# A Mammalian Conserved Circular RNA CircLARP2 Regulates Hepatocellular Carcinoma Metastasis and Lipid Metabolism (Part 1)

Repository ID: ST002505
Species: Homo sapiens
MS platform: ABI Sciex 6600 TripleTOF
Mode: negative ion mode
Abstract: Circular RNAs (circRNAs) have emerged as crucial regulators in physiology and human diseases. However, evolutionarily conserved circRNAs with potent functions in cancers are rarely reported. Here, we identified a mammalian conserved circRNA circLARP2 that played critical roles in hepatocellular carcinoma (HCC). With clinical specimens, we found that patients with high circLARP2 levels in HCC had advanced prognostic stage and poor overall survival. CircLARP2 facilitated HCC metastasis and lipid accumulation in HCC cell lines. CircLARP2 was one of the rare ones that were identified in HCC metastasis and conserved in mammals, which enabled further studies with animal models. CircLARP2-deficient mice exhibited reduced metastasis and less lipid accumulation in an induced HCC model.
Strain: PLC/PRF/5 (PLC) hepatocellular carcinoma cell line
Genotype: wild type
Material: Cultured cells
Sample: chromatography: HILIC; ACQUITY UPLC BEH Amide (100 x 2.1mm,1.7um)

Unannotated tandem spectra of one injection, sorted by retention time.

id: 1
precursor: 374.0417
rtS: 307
210.038,5
150.016,2
128.035,100

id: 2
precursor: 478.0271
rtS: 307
314.995,3
314.043,3
314.026,16
233.021,3
232.969,3
232.018,94
210.036,5
210.024,3
150.015,17
141.024,3
128.035,100
59.013,3

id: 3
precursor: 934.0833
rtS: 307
770.075,7
715.031,4
688.087,16
633.029,18
606.071,31
551.024,37
525.078,2
524.064,26
470.036,2
469.028,45
442.072,22
388.020,3
387.021,100
360.061,7
305.023,41
278.063,3
223.019,10
141.018,12

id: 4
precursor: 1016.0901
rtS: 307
934.094,4
879.024,3
852.072,23
797.040,12
770.082,36
716.027,3
715.035,28
689.071,5
688.079,73
634.033,3
633.032,87
606.071,36
552.037,6
551.034,100
524.071,37
470.045,8
470.033,6
469.022,99
467.550,2
442.066,16
387.024,64
360.069,5
305.023,37
223.021,8
141.017,12

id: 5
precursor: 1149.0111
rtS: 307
1148.996,8
1125.050,3
1067.005,40
1043.048,5
1043.026,3
986.021,3
985.986,11
985.002,98
961.053,17
904.025,3
904.012,6
903.015,100
879.033,27
822.043,3
821.990,4
821.008,60
798.048,5
797.040,72
738.994,29
716.042,3
715.042,54
657.005,6
634.051,4
633.036,71
574.984,4
551.034,32
469.025,38
387.019,19
305.020,18
223.015,3
141.012,3

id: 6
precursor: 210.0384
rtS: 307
128.036,100

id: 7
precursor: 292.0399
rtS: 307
128.035,100
59.015,2

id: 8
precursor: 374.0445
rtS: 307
210.038,6
128.035,100

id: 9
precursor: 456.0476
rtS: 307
314.023,3
232.020,20
211.002,3
210.040,79
141.018,4
128.035,100

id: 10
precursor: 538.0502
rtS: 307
314.026,20
292.039,6
232.022,18
210.040,100
141.020,4
128.035,32

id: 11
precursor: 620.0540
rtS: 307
478.023,4
396.024,17
374.043,9
314.023,52
292.042,18
232.020,8
211.039,2
210.038,100
141.018,5
128.036,12

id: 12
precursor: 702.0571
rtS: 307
560.025,12
478.020,58
456.043,15
396.024,68
387.027,3
374.043,41
315.023,3
314.023,94
305.025,6
292.042,36
232.020,10
223.021,4
210.038,100
141.017,8
128.035,7

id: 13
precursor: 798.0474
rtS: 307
634.036,2
552.033,13
551.027,6
471.029,2
470.030,45
469.025,30
396.021,3
389.025,4
388.028,70
387.024,76
314.021,3
307.023,4
306.027,65
305.023,100
292.039,3
224.025,6
223.019,21
210.040,5
142.021,6
141.017,26

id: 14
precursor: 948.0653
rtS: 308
888.038,5
807.000,2
806.035,30
725.034,7
724.039,100
702.052,2
643.027,5
642.037,73
633.032,2
620.043,7
561.033,3
560.032,82
552.030,6
551.027,4
538.043,4
478.027,27
470.027,14
469.025,14
456.040,11
396.024,10
388.034,20
387.027,28
374.048,4
314.021,4
306.017,16
305.023,32
224.023,2
223.021,7
210.036,3
141.017,10

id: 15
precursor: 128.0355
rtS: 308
82.033,100
45.996,100

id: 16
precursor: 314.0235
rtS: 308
232.024,4
150.016,100

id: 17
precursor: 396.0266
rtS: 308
233.020,4
232.024,100
150.020,97

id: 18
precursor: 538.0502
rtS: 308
314.023,21
292.039,4
232.020,16
210.038,100
141.017,4
128.035,30

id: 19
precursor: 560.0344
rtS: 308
396.018,9
315.025,2
314.023,100
292.037,4
232.020,74
210.038,48
150.020,6
128.033,22

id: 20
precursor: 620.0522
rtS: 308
478.026,3
396.023,21
374.034,8
314.023,56
292.037,16
232.022,11
223.021,3
210.038,100
141.015,4
128.033,10

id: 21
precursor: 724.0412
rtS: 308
560.031,9
478.026,49
396.023,62
387.024,23
314.020,72
305.017,83
232.020,9
223.015,52
141.017,100

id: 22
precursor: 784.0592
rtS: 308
642.029,15
561.026,3
560.028,75
538.048,6
479.049,3
479.025,4
478.029,100
456.039,30
396.021,67
387.024,4
374.045,26
314.023,41
305.022,6
292.039,27
232.022,5
210.035,17
128.039,2

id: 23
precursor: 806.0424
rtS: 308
642.032,19
561.026,3
560.024,64
479.034,4
478.029,100
456.048,4
397.014,2
396.021,49
374.043,6
314.020,40
292.042,3
232.020,6
210.038,5

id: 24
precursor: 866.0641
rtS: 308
806.030,3
806.014,3
724.035,28
643.026,3
642.036,84
620.057,5
561.049,3
560.031,100
538.052,11
479.025,3
478.026,86
469.030,3
456.048,14
396.021,24
387.024,5
374.040,15
314.020,20
305.020,5
292.037,3
232.024,3
210.040,8
141.020,3

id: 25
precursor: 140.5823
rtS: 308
59.017,100

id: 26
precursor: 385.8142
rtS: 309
141.018,100
59.013,66

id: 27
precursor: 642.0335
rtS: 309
478.026,9
396.023,37
315.035,2
314.023,100
232.020,42
141.018,11

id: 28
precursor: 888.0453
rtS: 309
806.054,3
724.019,21
643.037,3
642.036,51
561.016,4
560.028,100
478.020,58
410.985,8
396.021,23
387.018,3
328.990,8
314.018,14

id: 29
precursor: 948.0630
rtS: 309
888.045,10
806.034,24
725.033,5
725.003,3
724.031,100
702.055,3
643.047,3
642.029,73
620.046,7
561.026,4
560.028,83
551.020,4
538.045,7
478.026,27
469.027,4
456.042,10
396.021,12
387.015,3
374.040,5
314.015,3
305.022,3

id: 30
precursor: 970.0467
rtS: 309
888.070,5
888.024,7
806.081,4
806.030,26
725.052,4
724.038,56
721.772,3
715.023,3
702.048,3
643.037,7
642.021,100
633.038,3
633.010,3
620.043,4
561.052,4
560.021,56
551.043,3
551.016,4
538.039,3
479.025,4
479.006,3
478.032,27
469.042,3
469.018,4
456.060,3
456.039,3
396.023,7
387.029,4
387.015,5
374.043,5
314.038,5
314.018,4
305.010,3
292.034,3
223.021,3
141.015,3

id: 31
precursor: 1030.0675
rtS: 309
970.051,16
889.029,2
888.028,23
807.067,2
807.027,4
806.034,100
725.033,2
724.031,56
702.044,4
643.040,2
642.029,54
620.036,3
560.024,19
538.032,4
478.029,9
456.045,3
396.026,4
387.024,3

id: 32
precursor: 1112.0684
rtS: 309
1053.073,2
1053.050,3
1052.981,2
1052.033,21
971.036,2
970.038,35
948.067,3
889.067,3
889.033,7
888.991,3
888.045,100
807.031,3
806.038,47
784.053,4
725.037,3
724.031,66
715.030,3
702.074,3
702.011,2
642.032,18
633.042,2
620.046,3
560.028,9
551.016,3
538.029,2
478.023,7
456.039,2
305.030,3

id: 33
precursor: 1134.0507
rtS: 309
1134.050,2
1052.065,12
1052.033,22
1043.038,2
971.053,2
971.010,2
970.038,57
889.079,2
889.012,6
888.053,59
879.032,2
807.043,6
806.038,100
805.958,2
797.023,4
784.045,2
724.027,32
715.045,2
715.000,2
643.029,4
642.021,38
633.035,2
633.014,2
560.034,10
552.026,4
551.036,4
478.026,9
469.042,4
469.012,2
387.037,2
387.013,2
305.022,4

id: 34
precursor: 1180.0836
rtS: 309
1098.126,23
1098.047,23
1061.035,23
1016.117,64
1016.072,65
970.038,38
934.067,72
897.024,15
888.087,15
888.041,45
887.999,15
880.073,15
879.082,23
879.023,38
852.083,100
806.065,38
806.034,47
797.039,62
770.074,58
725.029,15
724.050,23
724.004,15
716.041,23
715.023,45
688.075,79
642.036,30
634.043,15
633.028,63
606.060,15
551.030,41
469.015,42
442.036,15
387.024,70
305.025,30
223.015,15
141.020,30

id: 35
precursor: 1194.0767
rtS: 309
1135.044,3
1135.011,4
1134.135,3
1134.031,44
1053.059,3
1052.052,40
971.062,5
971.001,4
970.047,100
969.950,3
934.071,3
888.049,23
866.007,5
852.067,4
807.027,4
806.054,44
798.035,3
724.057,9
724.031,12
715.056,3
715.030,3
642.029,16
633.035,3
560.031,4
551.026,3
469.027,3
305.030,5

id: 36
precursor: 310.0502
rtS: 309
146.048,100
128.038,6
116.039,42
104.050,3
104.041,6
98.024,3
84.052,6
84.043,9
74.028,34
74.019,6
72.046,6
72.042,6
59.015,3
57.036,3

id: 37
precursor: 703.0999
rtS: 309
561.043,19
560.022,8
479.026,50
478.017,42
457.043,14
456.049,14
456.034,8
397.028,100
396.992,31
396.021,66
387.027,5
375.047,58
374.040,41
316.026,8
315.028,86
314.990,8
314.021,92
306.022,5
305.025,8
293.039,40
293.013,5
292.998,5
292.040,18
233.031,5
233.019,5
232.024,18
223.007,5
211.039,58
211.004,11
210.034,92
146.042,14
141.017,14
129.040,5
128.038,8
127.993,5
116.036,8

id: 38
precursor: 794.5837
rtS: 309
652.981,10
630.966,29
630.934,10
571.032,10
560.019,10
548.941,10
479.026,49
479.004,10
478.020,20
457.049,20
456.013,10
397.037,20
397.017,29
396.010,29
375.036,20
374.040,20
315.028,100
314.983,10
314.016,29
305.028,20
293.044,20
292.998,10
292.040,20
233.004,10
211.033,39
210.040,60
141.020,20
128.028,10

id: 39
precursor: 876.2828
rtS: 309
734.025,50
712.977,100
712.947,100
712.032,50
712.013,50
652.023,50
630.955,50
630.020,100
570.039,50
570.019,50
551.024,50
548.033,50
548.016,50
488.026,50
487.018,50
469.013,50
467.022,50
466.014,50
462.995,50
410.986,50
396.035,100
387.032,100
387.008,50
374.054,50
315.015,50

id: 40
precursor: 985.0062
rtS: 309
903.003,16
822.010,4
820.996,51
740.022,4
738.998,100
657.996,3
656.991,61
574.991,25
492.993,10
410.986,8
